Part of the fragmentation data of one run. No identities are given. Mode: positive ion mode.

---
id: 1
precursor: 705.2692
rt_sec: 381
peaks:
- [391.1518, 100]
- [392.1534, 21]
- [337.1058, 17]
- [407.0543, 11]
- [365.1364, 10]
- [393.1537, 7]
- [338.1090, 6]
- [408.0600, 4]
- [409.0490, 3]

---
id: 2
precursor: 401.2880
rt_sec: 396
peaks:
- [401.2873, 100]
- [149.0599, 18]
- [197.0124, 14]
- [215.0237, 12]
- [105.0318, 7]
- [399.3087, 7]
- [179.0022, 6]
- [399.0768, 6]
- [133.9750, 6]
- [285.0683, 5]
- [216.0219, 5]

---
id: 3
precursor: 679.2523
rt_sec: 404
peaks:
- [365.1356, 100]
- [337.1054, 53]
- [366.1406, 22]
- [338.1083, 9]

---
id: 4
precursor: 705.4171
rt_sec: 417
peaks:
- [705.4200, 100]
- [365.1372, 40]
- [407.0546, 19]
- [409.0565, 9]
- [366.1401, 9]
- [133.0925, 7]
- [247.2074, 6]
- [408.0678, 6]
- [337.1090, 5]

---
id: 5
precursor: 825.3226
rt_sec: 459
peaks:
- [511.2095, 100]
- [512.2123, 34]
- [337.1062, 12]
- [513.2139, 6]
- [338.1065, 3]

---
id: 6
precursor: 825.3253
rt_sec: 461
peaks:
- [511.2089, 100]
- [512.2120, 35]
- [337.1043, 13]
- [513.2175, 7]
- [338.1097, 3]

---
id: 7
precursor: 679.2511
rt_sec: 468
peaks:
- [365.1374, 100]
- [337.1053, 45]
- [366.1390, 21]
- [338.1098, 15]
- [677.4675, 5]

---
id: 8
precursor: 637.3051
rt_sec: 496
peaks:
- [581.2428, 100]
- [637.3068, 44]
- [582.2455, 36]
- [393.0865, 34]
- [525.1814, 29]
- [337.0238, 25]
- [526.1829, 8]
- [147.1163, 6]
- [583.2482, 6]
- [394.0903, 6]
- [469.1180, 4]
- [239.0447, 3]
- [338.0256, 3]
- [295.1088, 3]

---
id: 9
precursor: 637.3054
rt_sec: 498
peaks:
- [581.2430, 100]
- [393.0861, 39]
- [637.3060, 37]
- [525.1812, 34]
- [582.2464, 32]
- [337.0239, 31]
- [526.1842, 9]
- [147.1164, 8]
- [583.2488, 6]
- [469.1172, 5]
- [394.0881, 5]
- [239.0468, 4]
- [338.0262, 3]

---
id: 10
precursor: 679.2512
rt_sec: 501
peaks:
- [365.1360, 100]
- [337.1044, 61]
- [581.2411, 42]
- [637.3026, 21]
- [366.1410, 19]
- [338.1078, 15]
- [638.3066, 14]
- [582.2411, 11]
- [525.1836, 9]
- [393.0857, 5]
- [367.1433, 5]
- [677.4138, 4]
- [337.0120, 3]
- [526.1926, 3]

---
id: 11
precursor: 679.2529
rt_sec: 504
peaks:
- [365.1350, 100]
- [337.1046, 48]
- [366.1403, 25]
- [338.1068, 11]
- [367.1366, 4]
- [243.0974, 3]
- [339.1071, 3]

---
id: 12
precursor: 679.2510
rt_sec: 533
peaks:
- [365.1361, 100]
- [337.1050, 61]
- [366.1401, 22]
- [338.1113, 13]
- [677.4193, 5]
- [367.1445, 5]

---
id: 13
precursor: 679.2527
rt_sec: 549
peaks:
- [365.1363, 100]
- [337.1051, 55]
- [366.1376, 26]
- [381.3845, 22]
- [645.6266, 20]
- [338.1074, 13]
- [646.6232, 11]
- [367.1455, 7]
- [364.3569, 5]

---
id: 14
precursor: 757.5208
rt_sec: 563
peaks:
- [757.5155, 100]
- [755.4568, 8]

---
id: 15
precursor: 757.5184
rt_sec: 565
peaks:
- [757.5190, 100]
- [337.1099, 3]

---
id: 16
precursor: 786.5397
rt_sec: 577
peaks:
- [786.5385, 100]
- [787.0389, 93]
- [785.5265, 25]
- [786.0351, 9]
- [786.4629, 5]

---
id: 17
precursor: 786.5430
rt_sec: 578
peaks:
- [786.5400, 100]
- [787.0414, 63]
- [786.0325, 18]
- [785.5483, 12]

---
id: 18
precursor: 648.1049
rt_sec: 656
peaks:
- [337.1046, 100]
- [648.1030, 73]
- [338.1093, 16]

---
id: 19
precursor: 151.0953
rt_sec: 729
peaks:
- [136.0997, 100]
- [96.0812, 56]
- [110.0674, 56]
- [109.0763, 47]
- [107.0704, 45]
- [122.0914, 44]
- [125.1047, 42]
- [135.0896, 37]
- [123.0815, 32]
- [133.0755, 30]
- [110.0850, 25]
- [111.0558, 24]
- [137.0960, 23]
- [105.0405, 22]
- [151.0924, 22]
- [92.0489, 22]
- [91.0492, 18]
- [108.0795, 18]
- [149.0848, 18]
- [134.0613, 16]
- [120.0696, 16]
- [135.0555, 16]

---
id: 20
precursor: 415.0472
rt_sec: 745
peaks:
- [149.0597, 100]
- [105.0327, 37]
- [283.0260, 25]
- [238.9991, 23]
- [150.9851, 16]
- [212.9850, 15]
- [150.0646, 9]
- [195.0124, 8]
- [168.9952, 6]
- [230.9927, 4]
- [257.0099, 3]
- [265.0117, 3]
- [220.9894, 3]
- [284.0311, 3]
- [194.9734, 3]
- [240.0051, 3]
- [343.0282, 2]
- [267.0014, 2]

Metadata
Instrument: maXis
Run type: blank
Method: C18 RP-UPLC maXis Impact positive mode
Accession: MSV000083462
